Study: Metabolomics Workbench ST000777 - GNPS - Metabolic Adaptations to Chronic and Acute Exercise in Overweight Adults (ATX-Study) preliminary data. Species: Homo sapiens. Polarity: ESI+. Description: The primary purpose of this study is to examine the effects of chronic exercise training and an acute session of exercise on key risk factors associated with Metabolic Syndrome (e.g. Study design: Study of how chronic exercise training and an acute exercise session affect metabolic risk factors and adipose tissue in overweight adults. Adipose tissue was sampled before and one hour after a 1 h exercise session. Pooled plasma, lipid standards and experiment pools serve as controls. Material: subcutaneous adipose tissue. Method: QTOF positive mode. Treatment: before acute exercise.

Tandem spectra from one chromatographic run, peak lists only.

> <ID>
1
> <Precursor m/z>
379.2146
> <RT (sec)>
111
319.194; 1000,
258.954; 126,
214.976; 57,
214.963; 150,
214.950; 144,
198.962; 111,
196.945; 82,
196.936; 37

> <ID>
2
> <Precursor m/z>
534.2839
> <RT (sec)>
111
534.287; 423,
517.255; 1000,
475.297; 80,
475.284; 27,
475.257; 146,
249.114; 58,
146.983; 67,
119.085; 221,
105.071; 50,
104.105; 25

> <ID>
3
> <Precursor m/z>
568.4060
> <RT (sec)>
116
568.407; 142,
510.355; 1000,
492.344; 68,
184.074; 132,
104.109; 25

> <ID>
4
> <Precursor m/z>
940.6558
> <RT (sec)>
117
940.655; 371,
532.336; 1000,
473.264; 102

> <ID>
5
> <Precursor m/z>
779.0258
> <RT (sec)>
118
779.026; 840,
616.185; 90,
533.335; 50,
532.363; 67,
532.351; 303,
532.334; 1000,
516.363; 438,
473.267; 191,
457.295; 299,
104.108; 109

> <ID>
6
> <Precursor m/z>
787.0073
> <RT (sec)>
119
787.005; 274,
533.347; 33,
532.336; 1000,
473.266; 272

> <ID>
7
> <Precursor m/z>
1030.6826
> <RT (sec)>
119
1030.683; 1000,
1027.382; 7,
1020.745; 5,
1019.732; 31,
1019.691; 100,
938.562; 11,
775.989; 10,
533.343; 9,
532.335; 28,
524.379; 11,
510.356; 60,
473.255; 5,
104.106; 9

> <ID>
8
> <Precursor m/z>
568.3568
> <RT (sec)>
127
568.361; 1000,
566.547; 11,
510.355; 176,
508.241; 9,
492.348; 20,
184.073; 409,
124.998; 13,
86.097; 11

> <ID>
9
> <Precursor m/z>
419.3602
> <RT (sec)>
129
419.362; 1000,
361.245; 19,
361.218; 25,
359.233; 55,
359.208; 73,
359.182; 17,
359.163; 36,
347.126; 27,
346.274; 209,
345.143; 15,
301.207; 40,
299.187; 654,
298.929; 20,
280.966; 28,
280.924; 32,
280.229; 36,
275.165; 19,
238.914; 28,
162.966; 19,
149.023; 26,
123.118; 59,
71.085; 19,
59.064; 14

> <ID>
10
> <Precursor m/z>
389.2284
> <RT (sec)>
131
389.229; 1000,
329.237; 22,
329.051; 88,
301.205; 84,
59.062; 37

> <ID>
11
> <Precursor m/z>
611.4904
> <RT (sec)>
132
551.432; 876,
551.152; 30,
295.195; 1000

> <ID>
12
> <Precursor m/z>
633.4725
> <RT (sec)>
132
633.469; 42,
616.177; 104,
573.415; 1000,
377.200; 49

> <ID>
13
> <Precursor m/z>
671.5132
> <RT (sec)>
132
671.516; 24,
611.466; 244,
551.432; 1000,
355.216; 63,
295.194; 799

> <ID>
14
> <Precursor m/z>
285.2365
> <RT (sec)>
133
285.240; 1000,
268.255; 309,
268.159; 47,
240.158; 124,
225.037; 65,
201.117; 82,
159.078; 18

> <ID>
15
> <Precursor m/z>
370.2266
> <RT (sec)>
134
310.169; 1000,
175.057; 34,
169.981; 67,
73.034; 66

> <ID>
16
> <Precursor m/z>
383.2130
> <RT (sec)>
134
383.215; 1000,
301.211; 573,
295.197; 28

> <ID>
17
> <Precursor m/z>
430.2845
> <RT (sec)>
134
370.231; 393,
310.168; 1000,
308.156; 138

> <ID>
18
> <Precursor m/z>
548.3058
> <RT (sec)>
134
531.284; 1000,
531.263; 779,
489.226; 505,
313.246; 116,
307.119; 114,
263.125; 159,
119.084; 303

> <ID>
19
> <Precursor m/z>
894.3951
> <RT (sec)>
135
894.398; 1000,
638.156; 793,
594.165; 140,
579.142; 23,
550.179; 17,
521.137; 63

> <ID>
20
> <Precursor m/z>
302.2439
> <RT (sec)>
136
302.244; 1000,
285.240; 213,
285.141; 71,
214.152; 123,
181.948; 57,
180.978; 226,
163.075; 402,
145.101; 51

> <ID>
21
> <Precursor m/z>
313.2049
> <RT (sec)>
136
295.193; 769,
239.067; 62,
205.085; 322,
149.023; 1000,
142.088; 95,
91.056; 753,
65.040; 24

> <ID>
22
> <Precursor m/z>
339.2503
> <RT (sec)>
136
339.254; 1000,
279.225; 21,
279.211; 82,
256.968; 61,
219.054; 94,
219.017; 150,
159.031; 48,
158.995; 198,
98.973; 38,
59.062; 39

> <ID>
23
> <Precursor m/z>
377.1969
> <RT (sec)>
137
377.198; 1000,
317.204; 34,
317.180; 23,
317.040; 141,
256.964; 954,
98.975; 55

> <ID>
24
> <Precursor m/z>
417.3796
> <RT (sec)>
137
417.384; 1000,
399.336; 30,
357.263; 28,
357.213; 149,
335.129; 27,
301.215; 26,
299.185; 26,
297.223; 17,
297.201; 219,
296.196; 155,
295.194; 38,
89.116; 9

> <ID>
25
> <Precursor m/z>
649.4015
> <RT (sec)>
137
649.402; 1000,
616.171; 626,
605.270; 131,
589.251; 129,
587.134; 64,
88.113; 50

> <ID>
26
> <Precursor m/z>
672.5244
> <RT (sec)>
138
672.520; 1000,
655.493; 250,
611.485; 91,
296.203; 18,
295.191; 54,
285.268; 18,
241.249; 8,
133.094; 12,
133.087; 35,
89.065; 30

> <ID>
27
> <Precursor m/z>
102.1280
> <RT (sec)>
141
102.130; 1000,
74.099; 13,
60.083; 293,
60.047; 318,
59.902; 8

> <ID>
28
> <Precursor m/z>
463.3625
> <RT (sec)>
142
403.248; 277,
403.224; 514,
403.209; 1000,
88.112; 153,
84.076; 23

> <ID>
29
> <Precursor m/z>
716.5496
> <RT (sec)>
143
716.543; 1000,
654.157; 64,
654.123; 127,
617.183; 822,
617.160; 433,
616.166; 309

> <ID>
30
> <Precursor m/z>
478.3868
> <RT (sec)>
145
418.243; 40,
418.184; 766,
88.112; 1000
